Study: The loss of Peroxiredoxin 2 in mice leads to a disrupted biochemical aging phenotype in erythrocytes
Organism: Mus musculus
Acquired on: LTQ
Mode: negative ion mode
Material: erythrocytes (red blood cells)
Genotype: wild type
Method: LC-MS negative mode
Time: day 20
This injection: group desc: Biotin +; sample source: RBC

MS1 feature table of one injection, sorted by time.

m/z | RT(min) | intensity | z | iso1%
344.1 | 4.17 | 1.4e3 | - | -
435.6 | 4.17 | 1.4e3 | - | -
583.6 | 4.17 | 1.3e3 | - | -
563.7 | 4.17 | 1.3e3 | - | -
236.2 | 4.17 | 1.0e3 | - | -
353.7 | 4.17 | 9.2e2 | - | -
328.4 | 4.18 | 1.5e3 | - | -
466.0 | 4.18 | 1.3e3 | - | -
462.3 | 4.18 | 1.3e3 | - | -
266.5 | 4.18 | 1.2e3 | - | -
594.7 | 4.18 | 9.5e2 | - | -
441.8 | 4.18 | 9.5e2 | - | -
291.2 | 4.18 | 9.2e2 | - | -
304.4 | 4.18 | 9.0e2 | - | -
603.2 | 4.18 | 8.9e2 | - | -
313.2 | 4.18 | 5.8e3 | - | -
451.1 | 4.18 | 1.7e3 | - | -
326.7 | 4.18 | 1.3e3 | - | -
345.6 | 4.18 | 1.2e3 | - | -
404.5 | 4.18 | 1.2e3 | - | -
406.8 | 4.18 | 1.1e3 | - | -
423.1 | 4.18 | 9.0e2 | - | -
286.6 | 4.19 | 2.0e3 | - | -
367.6 | 4.19 | 1.1e3 | - | -
590.0 | 4.19 | 9.9e2 | - | -
485.5 | 4.19 | 9.3e2 | - | -
414.3 | 4.20 | 1.3e3 | - | -
343.5 | 4.20 | 1.2e3 | - | -
476.6 | 4.20 | 1.2e3 | - | -
498.5 | 4.20 | 1.1e3 | - | -
402.2 | 4.20 | 1.0e3 | - | -
428.7 | 4.20 | 1.0e3 | - | -
502.1 | 4.21 | 3.6e3 | - | -
387.7 | 4.21 | 1.7e3 | - | -
484.6 | 4.21 | 1.6e3 | - | -
314.2 | 4.21 | 1.6e3 | - | -
394.9 | 4.21 | 1.3e3 | - | -
431.7 | 4.21 | 1.3e3 | - | -
342.3 | 4.21 | 1.3e3 | - | -
448.6 | 4.21 | 1.2e3 | - | -
441.3 | 4.21 | 1.2e3 | - | -
415.6 | 4.21 | 1.1e3 | - | -
476.1 | 4.21 | 1.1e3 | - | -
461.3 | 4.21 | 9.0e2 | - | -
568.3 | 4.21 | 8.9e2 | - | -
327.2 | 4.21 | 1.7e3 | - | -
375.9 | 4.21 | 1.1e3 | - | -
286.2 | 4.22 | 1.8e3 | - | -
327.6 | 4.22 | 1.5e3 | - | -
484.8 | 4.22 | 1.5e3 | - | -
586.0 | 4.22 | 1.3e3 | - | -
325.4 | 4.22 | 1.2e3 | - | -
366.6 | 4.22 | 1.2e3 | - | -
398.5 | 4.22 | 1.1e3 | - | -
401.8 | 4.22 | 1.0e3 | - | -
630.2 | 4.22 | 9.8e2 | - | -
489.6 | 4.22 | 9.8e2 | - | -
620.6 | 4.22 | 9.3e2 | - | -
360.9 | 4.22 | 8.9e2 | - | -
460.2 | 4.23 | 1.6e3 | - | -
500.2 | 4.23 | 1.5e3 | - | -
416.5 | 4.23 | 1.4e3 | - | -
350.4 | 4.23 | 1.3e3 | - | -
555.1 | 4.23 | 1.1e3 | - | -
272.2 | 4.23 | 1.1e3 | - | -
504.7 | 4.23 | 1.0e3 | - | -
446.7 | 4.23 | 9.7e2 | - | -
425.7 | 4.23 | 9.3e2 | - | -
503.3 | 4.24 | 1.5e3 | - | -
406.4 | 4.24 | 1.3e3 | - | -
438.7 | 4.24 | 1.0e3 | - | -
382.5 | 4.24 | 1.0e3 | - | -
474.5 | 4.24 | 1.0e3 | - | -
383.5 | 4.24 | 9.9e2 | - | -
312.3 | 4.24 | 2.9e3 | - | -
265.2 | 4.24 | 1.9e3 | - | -
286.9 | 4.24 | 1.9e3 | - | -
239.1 | 4.24 | 1.7e3 | - | -
417.7 | 4.24 | 1.5e3 | - | -
460.6 | 4.24 | 1.3e3 | - | -
374.8 | 4.25 | 1.3e3 | - | -
274.3 | 4.25 | 1.2e3 | - | -
234.1 | 4.25 | 1.2e3 | - | -
468.7 | 4.25 | 1.2e3 | - | -
504.0 | 4.25 | 9.1e2 | - | -
531.9 | 4.25 | 9.0e2 | - | -
370.6 | 4.26 | 1.7e3 | - | -
329.4 | 4.26 | 1.6e3 | - | -
267.5 | 4.26 | 1.6e3 | - | -
575.3 | 4.26 | 1.3e3 | - | -
409.0 | 4.26 | 1.2e3 | - | -
451.3 | 4.26 | 1.1e3 | - | -
700.2 | 4.26 | 1.0e3 | - | -
310.3 | 4.26 | 9.9e2 | - | -
506.9 | 4.26 | 9.8e2 | - | -
562.4 | 4.26 | 9.4e2 | - | -
264.4 | 4.27 | 1.7e3 | - | -
482.4 | 4.27 | 1.3e3 | - | -
508.8 | 4.27 | 1.2e3 | - | -
655.2 | 4.27 | 1.2e3 | - | -
